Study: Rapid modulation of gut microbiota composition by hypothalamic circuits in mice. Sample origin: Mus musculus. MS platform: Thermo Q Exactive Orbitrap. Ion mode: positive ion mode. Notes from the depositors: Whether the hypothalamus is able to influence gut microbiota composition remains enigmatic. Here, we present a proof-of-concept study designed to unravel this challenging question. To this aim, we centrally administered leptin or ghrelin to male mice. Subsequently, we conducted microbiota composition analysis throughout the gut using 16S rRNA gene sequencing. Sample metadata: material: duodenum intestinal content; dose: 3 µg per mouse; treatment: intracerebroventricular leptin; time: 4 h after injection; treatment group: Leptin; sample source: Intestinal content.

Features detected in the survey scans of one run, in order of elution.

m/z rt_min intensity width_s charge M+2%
60.0447 0.10 2.8e5 12 - -
79.9898 0.27 3.9e5 13 - -
83.0800 0.32 1.5e5 23 - -
95.0572 0.32 4.9e4 48 - -
146.9803 0.38 1.3e6 43 - -
96.0637 0.43 3.8e5 23 - -
82.0526 0.43 6.7e4 23 - -
758.5678 0.43 5.7e4 29 - -
105.0423 0.48 9.3e5 23 - -
64.0160 0.48 8.3e5 36 - -
72.0808 0.48 7.6e5 26 - -
79.9898 0.48 4.1e5 13 - -
62.0603 0.48 2.3e5 43 - -
114.0708 0.54 4.6e4 33 - -
84.0807 0.59 1.7e6 57 - -
82.0481 0.59 6.8e5 33 1 18
88.0757 0.59 4.8e5 26 - -
95.0635 0.59 4.9e4 43 - -
95.0562 0.59 4.3e4 48 - -
634.5398 0.87 6.4e5 17 - -
293.2473 0.87 3.2e5 10 - -
372.3106 0.92 1.0e6 13 - -
369.3514 0.92 1.0e6 13 - -
355.2839 0.92 1.0e6 13 - -
353.2685 0.92 9.8e5 17 - -
228.1958 0.92 6.6e5 17 - -
279.2317 0.92 2.5e5 14 - -
312.2895 0.92 2.0e5 24 - -
377.3214 0.92 1.7e5 17 - -
348.3107 0.92 6.0e4 27 - -
207.1592 0.98 1.6e6 20 - -
171.1492 0.98 1.1e6 17 - -
388.2261 0.98 9.1e5 10 - -
139.1118 0.98 5.6e5 10 - -
251.1852 0.98 4.4e5 20 - -
168.1019 0.98 3.3e5 14 - -
212.1282 0.98 3.1e5 14 - -
180.1018 0.98 2.9e5 20 - -
337.2371 0.98 2.9e5 17 - -
355.2479 0.98 2.9e5 14 - -
353.2321 0.98 2.8e5 10 - -
157.1224 0.98 2.6e5 14 - -
324.2895 0.98 2.6e5 14 - -
102.0550 0.98 2.2e5 14 - -
339.2528 0.98 2.2e5 14 - -
280.2634 0.98 2.0e5 17 - -
351.2167 0.98 1.7e5 14 - -
210.1125 0.98 1.6e5 20 - -
143.1068 0.98 1.4e5 17 - -
321.2423 0.98 1.4e5 21 - -
226.1648 0.98 1.2e5 30 - -
83.0494 0.98 1.2e5 13 - -
369.2636 0.98 1.2e5 20 - -
300.2894 0.98 1.0e5 50 - -
326.3051 0.98 9.1e4 14 - -
223.1692 0.98 7.1e4 20 - -
373.2735 1.04 1.6e6 10 - -
427.3245 1.04 1.4e6 10 - -
60.0447 1.04 8.8e5 14 - -
84.0574 1.04 8.0e5 21 - -
130.0499 1.04 4.8e5 14 - -
321.1476 1.04 4.4e5 14 - -
285.2170 1.04 4.1e5 14 - -
61.0399 1.04 4.0e5 17 - -
83.0403 1.04 3.6e5 14 - -
391.2839 1.04 3.5e5 10 - -
273.1807 1.04 3.3e5 10 - -
239.1488 1.04 3.0e5 21 - -
291.1700 1.04 2.7e5 10 - -
191.0849 1.04 2.6e5 14 - -
520.3311 1.04 1.9e5 20 - -
172.1332 1.04 1.9e5 10 - -
480.2779 1.04 1.1e5 27 - -
209.1383 1.04 8.8e4 40 - -
165.1122 1.04 5.8e4 27 - -
186.1489 1.04 5.5e4 24 - -
220.1331 1.04 4.5e4 14 - -
210.1488 1.10 9.7e5 17 - -
219.0797 1.10 7.2e5 14 - -
149.0744 1.10 4.6e5 17 - -
181.1335 1.10 2.8e5 10 1 -
385.2443 1.10 2.1e5 10 - -
314.2072 1.10 2.0e5 10 - -
83.0812 1.10 1.7e5 17 - -
208.1332 1.10 1.6e5 24 - -
263.1059 1.10 1.6e5 14 - -
130.0863 1.15 2.0e6 14 - -
201.1233 1.15 7.3e5 14 - -
168.1230 1.15 6.9e5 27 - -
215.1390 1.15 6.0e5 14 - -
112.0757 1.15 3.2e5 27 - -
192.1382 1.15 2.3e5 20 - -
144.1020 1.15 1.8e5 46 - -
136.1121 1.15 1.4e5 13 - -
306.2789 1.15 9.2e4 30 - -
167.1179 1.15 7.8e4 23 - -
110.0601 1.15 5.8e4 14 - -
156.1019 1.15 5.4e4 23 - -
122.0965 1.21 5.0e5 27 1 -
296.1350 1.21 4.6e5 17 - -
